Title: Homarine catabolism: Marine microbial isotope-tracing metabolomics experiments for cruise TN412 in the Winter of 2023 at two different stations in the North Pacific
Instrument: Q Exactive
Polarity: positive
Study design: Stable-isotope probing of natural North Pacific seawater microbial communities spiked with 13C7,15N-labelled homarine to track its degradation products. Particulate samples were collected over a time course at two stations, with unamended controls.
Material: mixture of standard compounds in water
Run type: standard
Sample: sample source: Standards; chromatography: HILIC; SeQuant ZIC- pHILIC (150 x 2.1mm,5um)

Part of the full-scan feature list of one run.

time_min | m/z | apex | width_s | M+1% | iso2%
14.56 | 165.114 | 6.4e4 | 5 | - | -
14.56 | 120.056 | 5.9e4 | 4 | - | -
14.56 | 127.087 | 5.7e4 | 6 | - | -
14.56 | 173.082 | 5.4e4 | 5 | - | -
14.56 | 207.006 | 5.3e4 | 11 | - | -
14.56 | 129.066 | 4.7e4 | 7 | - | -
14.56 | 195.123 | 4.0e4 | 6 | - | -
14.56 | 93.045 | 3.2e4 | 15 | - | -
14.56 | 193.134 | 2.7e4 | 48 | - | -
14.56 | 84.064 | 2.7e4 | 28 | - | -
14.56 | 164.136 | 2.6e4 | 73 | - | -
14.57 | 127.039 | 1.1e5 | 13 | - | -
14.57 | 225.015 | 6.2e4 | 13 | - | -
14.57 | 243.027 | 5.8e4 | 14 | - | -
14.57 | 319.114 | 3.5e4 | 13 | - | -
14.57 | 470.004 | 2.5e4 | 9 | - | -
14.59 | 98.985 | 1.3e5 | 16 | - | -
14.59 | 278.064 | 8.7e4 | 13 | - | -
14.59 | 251.958 | 8.0e4 | 12 | - | -
14.60 | 95.050 | 1.3e5 | 6 | - | -
14.60 | 261.037 | 8.1e4 | 12 | - | -
14.60 | 253.955 | 4.5e4 | 9 | - | -
14.60 | 293.986 | 4.3e4 | 14 | - | -
14.60 | 283.019 | 3.9e4 | 13 | - | -
14.60 | 101.028 | 2.9e4 | 11 | - | -
14.62 | 294.982 | 1.4e5 | 11 | - | -
14.62 | 376.954 | 7.8e4 | 13 | 41 | 63
14.62 | 269.969 | 7.2e4 | 13 | - | -
14.62 | 570.999 | 7.2e4 | 14 | 25 | -
14.62 | 331.930 | 4.7e4 | 16 | - | -
14.62 | 348.942 | 4.1e4 | 15 | - | -
14.62 | 272.099 | 3.7e4 | 26 | - | -
14.62 | 310.959 | 3.2e4 | 11 | - | -
14.62 | 313.176 | 2.5e4 | 72 | - | -
14.63 | 332.964 | 7.7e4 | 14 | 30 | 59
14.63 | 308.962 | 5.5e4 | 11 | - | -
14.63 | 417.910 | 3.3e4 | 9 | - | -
14.65 | 91.030 | 3.7e4 | 32 | - | -
14.65 | 383.530 | 3.4e4 | 18 | - | -
14.65 | 241.004 | 2.9e4 | 67 | - | -
14.65 | 347.908 | 2.7e4 | 6 | - | -
14.65 | 267.936 | 2.6e4 | 10 | - | -
14.66 | 216.095 | 6.2e4 | 76 | - | -
14.66 | 271.966 | 3.6e4 | 13 | - | -
14.66 | 415.913 | 3.0e4 | 11 | - | -
14.66 | 508.004 | 2.7e4 | 18 | - | -
14.68 | 744.083 | 2.1e5 | 21 | 31 | -
14.68 | 372.545 | 1.4e5 | 16 | 33 | -
14.69 | 123.055 | 2.2e5 | 154 | - | -
14.69 | 529.973 | 9.7e4 | 18 | 29 | -
14.69 | 80.050 | 5.7e4 | 22 | - | -
14.76 | 90.526 | 5.9e4 | 91 | - | -
14.76 | 83.536 | 4.4e4 | 44 | - | -
14.76 | 101.028 | 2.9e4 | 8 | - | -
14.76 | 766.053 | 2.7e4 | 16 | - | -
14.77 | 60.082 | 5.0e4 | 10 | - | -
14.79 | 123.007 | 2.7e4 | 30 | - | -
14.79 | 89.060 | 2.5e4 | 30 | - | -
14.82 | 95.050 | 1.3e5 | 7 | - | -
14.82 | 340.082 | 4.2e4 | 21 | - | -
14.82 | 232.984 | 4.0e4 | 20 | - | -
14.82 | 501.914 | 2.6e4 | 16 | - | -
14.83 | 94.546 | 9.9e4 | 15 | - | -
14.83 | 112.051 | 3.5e4 | 10 | - | -
14.83 | 91.030 | 2.9e4 | 9 | - | -
14.85 | 184.029 | 3.1e4 | 18 | - | -
14.85 | 80.980 | 2.7e4 | 22 | - | -
14.88 | 233.981 | 4.3e4 | 16 | - | -
14.88 | 120.033 | 2.7e4 | 13 | - | -
14.88 | 218.003 | 2.6e4 | 27 | - | -
14.90 | 102.034 | 7.0e4 | 56 | - | -
14.90 | 198.008 | 4.4e4 | 20 | - | -
14.90 | 188.923 | 3.2e4 | 23 | - | -
14.90 | 83.039 | 3.1e4 | 87 | - | -
14.90 | 214.971 | 2.7e4 | 21 | - | -
14.91 | 85.077 | 1.7e5 | 4 | - | -
14.91 | 91.029 | 2.6e4 | 5 | - | -
14.94 | 149.117 | 3.3e4 | 41 | - | -
14.94 | 101.028 | 2.5e4 | 11 | - | -
14.96 | 113.110 | 7.5e4 | 21 | - | -
14.97 | 95.050 | 1.4e5 | 13 | - | -
14.97 | 212.938 | 4.5e4 | 16 | - | -
14.97 | 215.164 | 2.5e4 | 37 | - | -
15.00 | 396.970 | 2.9e4 | 30 | - | -
15.02 | 166.098 | 2.5e5 | 4 | - | -
15.02 | 103.087 | 2.2e5 | 6 | - | -
15.02 | 111.092 | 2.1e5 | 5 | - | -
15.02 | 87.056 | 2.1e5 | 4 | - | -
15.02 | 142.061 | 1.9e5 | 4 | - | -
15.02 | 111.056 | 1.9e5 | 4 | - | -
15.02 | 190.108 | 1.8e5 | 4 | - | -
15.02 | 108.056 | 1.7e5 | 4 | - | -
15.02 | 69.045 | 1.6e5 | 6 | - | -
15.02 | 129.066 | 1.5e5 | 6 | - | -
15.02 | 144.077 | 1.5e5 | 7 | - | -
15.02 | 176.093 | 1.4e5 | 6 | - | -
15.02 | 100.040 | 1.3e5 | 5 | - | -
15.02 | 124.051 | 1.2e5 | 4 | - | -
15.02 | 103.051 | 1.2e5 | 4 | - | -
15.02 | 165.114 | 1.1e5 | 5 | - | -
